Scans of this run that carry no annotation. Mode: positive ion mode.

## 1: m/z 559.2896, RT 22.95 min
m/z  intensity
64.9767  81
77.0685  32
80.9484  170
82.9456  88
141.0909  360
148.9806  117
149.0226  30
229.8455  42
282.3269  44
373.7299  84
373.8866  113
384.4402  105
399.7319  62
401.2586  109
422.7202  124
424.8775  184
427.7549  135
435.1517  214
473.0865  27
490.8180  77
496.3372  52
501.3680  95
509.5504  53
513.6976  30
541.0953  28
542.4346  56
544.2984  76
559.2870  999

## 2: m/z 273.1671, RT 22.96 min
m/z  intensity
88.0754  972
88.1060  39
159.9271  371
160.8836  999
166.8659  403
190.8241  618
192.9412  228
198.9421  350
201.0898  215
204.8619  167
214.0653  116
251.0691  99
273.1642  732

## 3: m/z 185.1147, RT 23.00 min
m/z  intensity
60.9373  413
60.9708  29
73.0999  114
80.9475  464
80.9729  35
84.9585  771
84.9854  52
84.9988  34
86.9737  280
98.9617  999
99.0133  30
99.0841  68
99.9062  24
99.9695  930
100.0268  31
100.9639  155
106.9539  303
106.9857  27
122.9659  181
126.9678  271
130.1579  100

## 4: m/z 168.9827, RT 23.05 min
m/z  intensity
81.0685  892
81.9505  999
88.9536  412
89.9056  240
92.9650  55
100.0300  917
100.0627  86
110.0621  89
138.8995  931
138.9461  61

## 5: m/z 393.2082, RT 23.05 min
m/z  intensity
175.7920  78
194.8566  413
200.8987  779
200.9613  41
248.8027  131
248.8239  46
277.7824  546
277.8176  87
277.8555  29
304.8163  224
304.8746  21
320.0518  94
384.7616  311
393.2091  999

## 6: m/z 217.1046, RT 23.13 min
m/z  intensity
80.9476  169
82.9452  737
82.9806  39
111.0468  999
111.0772  133
111.0995  69
118.9187  450
120.9719  269
137.9430  69
141.9179  449
141.9538  42
173.8613  224
176.8611  378
198.9245  134
217.1037  278

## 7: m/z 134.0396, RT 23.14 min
m/z  intensity
62.9808  441
64.9268  711
78.0330  518
78.0585  44
86.0156  148
92.9012  376
94.0664  376
94.0886  70
94.9006  230
95.0061  999
95.0500  47
118.9195  425
119.0326  279

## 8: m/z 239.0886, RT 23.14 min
m/z  intensity
69.0684  619
89.0566  344
90.9739  350
96.9601  999
99.9811  482
109.9430  842
125.9751  229
133.8403  177
135.8676  368
138.1147  267
162.8736  205
166.9078  114
182.8859  600
202.9131  384
239.0921  365

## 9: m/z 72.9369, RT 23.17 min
m/z  intensity
63.2759  197
72.9356  999

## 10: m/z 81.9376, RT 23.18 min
m/z  intensity
67.9343  999

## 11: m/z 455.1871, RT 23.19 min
m/z  intensity
84.9573  174
140.9854  52
184.8928  51
275.3326  208
308.7683  276
308.7994  38
334.0939  93
334.1189  30
341.8274  395
342.8183  344
348.2651  584
357.8323  234
359.1625  150
363.8323  463
363.9021  42
381.7947  157
397.7889  363
397.8467  51
411.7582  386
411.7970  123
438.6757  66
455.1822  999

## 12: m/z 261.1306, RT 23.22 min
m/z  intensity
84.9599  184
85.0084  12
97.0967  44
107.9063  49
107.9161  10
131.9167  184
131.9497  19
136.9154  33
138.9691  155
151.9204  207
161.1189  15
178.9873  118
185.8942  257
213.0859  217
228.8685  292
228.9522  21
229.0505  47
251.7791  34
261.1292  999

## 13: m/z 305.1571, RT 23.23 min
m/z  intensity
97.1265  10
131.8788  100
157.9329  20
159.8727  192
159.9086  24
172.9126  51
172.9437  34
185.8921  66
188.0517  27
197.8700  231
213.8535  95
214.8248  54
217.0709  257
217.1404  10
243.2479  22
253.0199  69
253.2594  12
254.8774  25
267.8987  70
288.7422  163
293.1441  57
305.1567  999

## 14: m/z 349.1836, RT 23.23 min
m/z  intensity
62.0595  954
67.0167  999
67.0529  64
68.9939  696
97.9672  663
134.0098  67
135.0508  508
136.0604  753
176.0560  200
187.0259  612
187.0702  62
194.8826  176
201.8834  829
204.8330  872
217.0295  536
252.8265  52
266.8285  318
271.3377  701
294.0330  610
300.8016  368
313.7903  319
334.0748  133

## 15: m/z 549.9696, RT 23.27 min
m/z  intensity
98.0476  109
136.0618  999
137.0659  147
152.8855  81
169.1264  88
177.0639  173
263.0781  180
268.8657  97
367.7936  190
378.8861  85
378.9101  69
399.2640  385
403.8070  89
435.7694  561
446.7490  451
446.7987  90
451.9858  148
459.7334  116
461.4148  205
467.1103  81
467.1478  130
472.3742  88
493.1489  147
512.7794  228
521.1978  430
531.9640  446
532.0070  67
532.2540  62

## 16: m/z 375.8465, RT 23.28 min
m/z  intensity
113.0237  878
124.0493  37
130.0665  99
150.0263  377
152.0524  696
186.8999  999
226.7953  285
241.0551  40
244.7945  303
287.7632  712
287.8141  390
317.8248  472
318.0153  79
363.7522  129
365.7039  104

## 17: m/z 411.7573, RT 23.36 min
m/z  intensity
78.0857  67
90.9748  999
91.0196  39
128.8706  83
143.9980  252
164.0538  159
177.0641  476
177.1044  35
178.0698  649
178.1152  56
240.8393  52
267.8713  226
297.8463  251
297.8909  42
305.7236  245
324.7786  369
333.1972  191
348.8029  313
350.3307  74

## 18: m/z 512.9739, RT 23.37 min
m/z  intensity
97.0274  504
136.0604  473
178.0678  170
219.9930  851
320.3169  79
330.8737  66
368.1297  999
368.2044  70
391.7104  537
395.7581  373
396.7691  583
398.4298  121
408.7843  306
423.7024  158
428.8131  326
433.6911  83
436.6874  286
437.7263  97
445.7152  409
450.9662  75
451.0398  259
454.7728  144
461.9215  301
480.7285  251
481.4222  74
484.6994  223
495.4831  108
500.8237  144

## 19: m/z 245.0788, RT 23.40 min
m/z  intensity
111.9970  641
118.9236  223
136.0335  198
148.0616  995
157.8948  999
157.9388  125
167.0562  75
172.8584  922
180.9540  374
207.0919  335
229.8698  292

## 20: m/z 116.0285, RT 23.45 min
m/z  intensity
60.9860  339
62.9794  254
68.0069  999
68.0546  36
74.9398  513
74.9993  161
76.9982  586
77.0317  36
87.0943  229
87.1101  39

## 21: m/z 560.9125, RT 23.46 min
m/z  intensity
95.9916  48
152.0574  699
233.9035  66
277.2469  152
358.7976  209
380.3651  130
435.3663  302
480.4837  50
498.7263  631
502.7705  999
509.1342  715
509.2266  45
512.9680  191
513.8430  49
516.6229  49
516.7025  469
531.5885  174

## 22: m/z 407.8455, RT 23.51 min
m/z  intensity
84.9589  624
84.9924  47
106.0399  495
106.0684  37
113.0231  342
135.0520  341
135.0813  46
136.0607  999
136.1268  39
244.7904  402
244.8186  89
253.1641  154
267.1509  58
274.8033  537
326.2311  456
326.2617  112
326.3055  46
338.7568  494
347.7574  425
351.7652  494
352.9336  55
367.8286  174
378.9672  94
385.7635  411
391.9850  21

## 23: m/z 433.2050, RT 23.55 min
m/z  intensity
98.9591  247
113.0208  325
131.9308  409
192.0481  300
192.1012  34
206.2138  68
214.0675  565
221.2157  55
249.9316  793
277.3086  220
277.3357  45
299.8646  113
299.9951  67
318.8481  420
318.8945  53
324.8037  466
334.7899  722
340.8384  999
341.8903  68
344.7163  242
353.7765  44
363.6924  300
369.7303  81
381.7050  81
387.7975  193
399.7646  284
415.7892  209
416.7645  98

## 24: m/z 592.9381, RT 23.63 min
m/z  intensity
136.0609  999
136.1078  33
137.0563  343
138.0568  105
154.0203  108
167.0403  31
177.0639  246
189.9603  88
212.0644  69
319.0068  175
462.8719  152
471.5344  39
481.9641  74
488.9395  80
492.8337  89
492.8631  32
499.4734  29
504.1751  401
510.7635  120
529.9374  70
535.7177  79
556.6169  457
556.6733  64
556.7072  35
560.9114  209
561.3588  33
562.0111  49
576.9299  38

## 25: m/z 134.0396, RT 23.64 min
m/z  intensity
60.0125  52
60.9856  999
62.9818  236
75.0032  457
81.0529  352
92.9036  284
93.0118  847
119.0042  56

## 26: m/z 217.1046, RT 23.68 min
m/z  intensity
62.0593  158
76.9258  416
86.9765  557
87.0186  28
87.0456  712
87.0770  55
99.9592  383
100.8753  170
111.0421  999
111.0869  63
111.8665  134
113.9633  607
113.9928  45
114.0103  29
118.9204  640
118.9777  28
128.8719  510
128.9144  32
134.9088  284
136.9304  702
136.9609  61
159.9662  328
159.9912  59
205.0462  76

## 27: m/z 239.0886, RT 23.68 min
m/z  intensity
61.0390  108
71.0750  155
76.9338  961
76.9629  88
76.9741  49
96.9366  416
97.1093  27
119.0873  218
135.9082  867
150.9115  529
151.8949  292
163.9231  505
180.8654  614
180.9307  32
192.9506  426
195.1023  999
195.1738  39
198.9288  310
216.8746  409
216.9150  37
216.9466  59

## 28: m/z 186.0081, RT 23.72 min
m/z  intensity
72.9375  42
73.9448  172
85.9436  204
96.9611  999
97.0150  59
98.1220  40
100.9536  94
113.9631  151
138.9605  126
144.9810  44
146.9688  162
152.9045  49

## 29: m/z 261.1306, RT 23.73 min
m/z  intensity
112.9634  741
120.9637  192
148.0599  162
149.1453  107
151.9205  800
151.9674  43
152.8819  165
156.8862  820
156.9212  113
156.9391  75
158.0000  48
158.9689  162
164.0531  999
164.1166  38
192.9447  368
202.8858  524
213.8501  134
231.8594  597
231.9230  43
232.0080  243
232.0449  43
261.1310  378

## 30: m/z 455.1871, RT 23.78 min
m/z  intensity
84.9594  999
84.9956  44
131.9300  546
142.1849  103
179.0744  667
181.7803  250
181.7960  69
266.0318  52
309.7939  464
309.8333  76
340.8692  790
343.1914  111
343.3009  52
343.7159  114
349.7533  290
358.1429  89
380.8349  451
389.2669  499
392.7171  131
393.0247  59
394.7163  222
415.6834  222
440.1195  271
440.2515  215
455.1879  849

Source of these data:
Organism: Homo sapiens
Acquired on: 6540 Q-TOF LC/MS
Treatment: IL-12/IL-18 plus anti-CD3/CD28
Material: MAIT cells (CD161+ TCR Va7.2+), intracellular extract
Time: 16 h
Data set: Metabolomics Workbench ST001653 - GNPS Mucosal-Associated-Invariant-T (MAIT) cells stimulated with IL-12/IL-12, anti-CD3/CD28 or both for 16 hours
